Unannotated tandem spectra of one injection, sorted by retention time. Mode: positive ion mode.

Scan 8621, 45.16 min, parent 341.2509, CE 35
mz                 RelativeIntensity
305.330            4
323.239            100

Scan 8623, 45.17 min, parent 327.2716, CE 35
mz                 RelativeIntensity
129.005            6
143.126            5
155.065            4
213.077            9
227.071            6
249.262            7
291.209            5
309.175            100
310.239            17

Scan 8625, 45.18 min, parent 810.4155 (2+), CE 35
mz                 RelativeIntensity
665.799            7
666.543            8
679.850            31
680.450            19
681.059            8
722.396            9
723.052            5
727.665            3
736.561            100
737.508            20
787.836            9
788.559            9
793.078            6
801.835            16
994.369            3
1065.494           7
1066.445           5
1164.504           20
1165.540           11
1166.577           4
1221.547           8
1222.587           5

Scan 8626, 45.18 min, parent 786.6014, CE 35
mz                 RelativeIntensity
313.337            20
420.680            27
456.483            22
502.329            62
503.322            31
506.398            100
507.388            24
524.198            97
524.888            24
525.597            44
533.222            22
561.503            93
599.528            21
631.693            28
671.426            22
673.387            24
674.525            23
767.122            85
768.205            58
769.279            26
769.969            29
771.497            54

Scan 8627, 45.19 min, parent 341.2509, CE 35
mz                 RelativeIntensity
305.366            4
323.256            100

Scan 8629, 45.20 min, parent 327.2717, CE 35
mz                 RelativeIntensity
129.153            5
143.084            4
213.175            6
227.089            6
249.273            8
281.175            3
291.226            4
309.177            100
310.199            16

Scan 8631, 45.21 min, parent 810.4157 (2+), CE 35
mz                 RelativeIntensity
666.018            21
679.805            49
680.504            51
722.545            23
723.533            6
736.375            100
737.059            86
737.894            9
788.075            27
788.989            9
793.169            10
793.939            8
801.757            22
802.605            5
994.288            7
1065.443           13
1066.410           8
1164.430           29
1165.495           22
1166.487           10
1221.386           15
1222.489           10

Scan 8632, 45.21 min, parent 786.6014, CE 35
mz                 RelativeIntensity
313.937            20
502.318            100
503.230            24
504.315            20
506.369            42
507.053            48
521.787            25
523.617            26
524.501            75
525.548            51
548.770            18
561.263            35
645.694            21
666.387            19
673.379            36
725.641            33
738.924            37
750.182            27
766.630            36
767.475            95
768.452            43
769.346            41

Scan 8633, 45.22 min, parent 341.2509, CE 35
mz                 RelativeIntensity
305.365            4
323.271            100

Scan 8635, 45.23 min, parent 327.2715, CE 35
mz                 RelativeIntensity
111.060            4
129.029            5
143.035            5
155.171            3
213.082            8
227.264            5
249.241            9
281.271            3
291.187            5
309.280            100
310.259            18

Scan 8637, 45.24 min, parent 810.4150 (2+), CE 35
mz                 RelativeIntensity
665.785            8
666.553            8
680.041            53
681.066            12
722.663            12
723.540            5
727.925            5
736.594            100
737.577            19
787.871            10
788.580            9
793.585            6
801.765            14
994.398            4
1065.441           8
1066.433           6
1164.462           21
1165.458           11
1166.573           4
1221.566           7
1222.570           5

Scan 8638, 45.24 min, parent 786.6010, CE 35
mz                 RelativeIntensity
440.893            19
461.136            19
502.374            100
503.412            34
506.527            52
519.392            31
520.668            61
521.504            18
524.243            89
531.046            49
561.323            34
603.487            20
604.158            22
625.478            22
644.488            20
674.754            32
749.585            20
766.721            56
767.681            53
768.365            20
769.424            59
771.157            22

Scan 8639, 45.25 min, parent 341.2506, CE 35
mz                 RelativeIntensity
305.285            4
323.243            100

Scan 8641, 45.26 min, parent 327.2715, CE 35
mz                 RelativeIntensity
129.068            7
143.102            5
155.153            4
213.047            9
227.184            6
249.122            11
281.273            4
291.275            5
309.221            100
310.315            18

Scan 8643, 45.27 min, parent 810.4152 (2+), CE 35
mz                 RelativeIntensity
665.886            8
666.664            7
680.076            50
681.093            9
722.675            12
728.189            4
736.582            100
737.556            19
788.060            15
789.081            4
793.237            7
794.179            3
801.362            4
802.046            10
994.435            4
1065.403           8
1066.506           4
1164.512           20
1165.520           10
1166.501           3
1221.507           8
1222.545           4

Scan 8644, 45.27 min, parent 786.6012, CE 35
mz                 RelativeIntensity
283.312            21
502.421            93
503.364            51
506.376            30
507.526            34
519.209            21
523.155            26
524.232            100
524.918            39
531.118            20
553.176            31
561.291            77
603.684            34
673.480            22
712.878            21
748.158            21
748.902            25
749.550            29
766.559            86
767.377            78
768.243            31
769.581            27

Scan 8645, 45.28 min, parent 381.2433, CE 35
mz                 RelativeIntensity
311.935            22
313.003            74
363.252            100

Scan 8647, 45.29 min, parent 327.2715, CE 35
mz                 RelativeIntensity
129.106            6
142.989            4
155.140            3
213.057            8
227.118            6
249.142            11
281.069            3
291.283            5
309.200            100
310.275            18

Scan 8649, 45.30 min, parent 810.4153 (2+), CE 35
mz                 RelativeIntensity
666.080            11
680.075            51
681.070            8
722.406            11
723.061            6
728.099            4
736.580            100
737.468            16
738.132            4
788.120            17
792.953            4
793.732            5
801.812            15
994.418            5
1065.329           8
1066.405           4
1164.476           18
1165.515           14
1166.500           3
1221.463           7
1222.545           6

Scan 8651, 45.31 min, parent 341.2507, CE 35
mz                 RelativeIntensity
173.075            3
305.364            5
323.254            100

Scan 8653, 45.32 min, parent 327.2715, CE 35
mz                 RelativeIntensity
129.046            5
143.070            4
213.182            7
227.198            6
249.112            9
291.209            5
309.161            100
310.237            15

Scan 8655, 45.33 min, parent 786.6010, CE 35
mz                 RelativeIntensity
453.351            12
502.454            100
506.382            51
507.388            11
524.175            40
540.523            11
561.331            64
579.423            17
580.433            11
604.194            12
643.451            18
673.345            25
674.303            11
724.478            10
727.322            21
750.591            12
751.439            14
766.074            21
766.831            24
767.596            23
768.807            38
769.659            31

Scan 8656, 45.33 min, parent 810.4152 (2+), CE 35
mz                 RelativeIntensity
665.886            8
666.547            7
680.075            56
680.895            6
681.503            3
722.720            15
728.152            4
736.602            100
737.496            20
787.925            7
788.576            11
793.055            5
794.010            4
801.791            13
994.451            4
1065.386           9
1066.470           4
1164.477           20
1165.538           14
1166.486           4
1221.508           7
1222.622           6

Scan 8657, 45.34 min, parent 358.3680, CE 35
mz                 RelativeIntensity
106.074            4
340.411            100

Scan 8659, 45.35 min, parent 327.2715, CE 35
mz                 RelativeIntensity
128.982            6
143.071            4
155.016            3
213.125            8
227.037            5
249.243            8
291.287            5
309.146            100
310.259            15

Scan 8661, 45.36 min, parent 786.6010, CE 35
mz                 RelativeIntensity
283.161            52
409.141            17
411.006            20
502.340            100
503.392            34
506.432            44
522.676            16
524.318            53
527.206            35
549.195            18
560.990            36
579.539            22
613.339            35
687.313            17
732.768            36
760.299            18
765.768            37
766.891            56
767.745            22
768.573            49
769.525            31
771.460            20

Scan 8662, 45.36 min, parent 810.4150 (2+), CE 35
mz                 RelativeIntensity
666.060            13
680.083            47
681.041            9
722.360            7
723.084            8
728.088            4
736.573            100
737.589            16
788.114            18
793.115            6
794.029            4
801.737            11
994.320            5
1065.442           7
1066.372           5
1164.428           16
1165.448           12
1166.505           3
1221.470           8
1222.570           4

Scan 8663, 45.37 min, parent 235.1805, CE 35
mz                 RelativeIntensity
86.070             100
87.060             49
151.101            9
166.088            72

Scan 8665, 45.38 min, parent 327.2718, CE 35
mz                 RelativeIntensity
129.023            5
143.133            4
155.195            3
213.179            6
227.063            7
249.299            6
281.193            4
291.247            4
309.193            100
310.272            18

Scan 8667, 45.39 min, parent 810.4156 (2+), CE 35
mz                 RelativeIntensity
665.810            13
666.435            8
667.072            6
679.831            51
680.507            49
681.608            7
722.317            15
723.178            15
736.264            100
736.894            59
737.520            39
787.974            22
788.806            9
793.359            8
801.780            24
1065.425           12
1066.491           6
1164.466           34
1165.426           21
1166.468           9
1221.467           12
1222.520           10

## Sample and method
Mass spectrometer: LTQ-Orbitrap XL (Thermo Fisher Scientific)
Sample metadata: blank injection
Data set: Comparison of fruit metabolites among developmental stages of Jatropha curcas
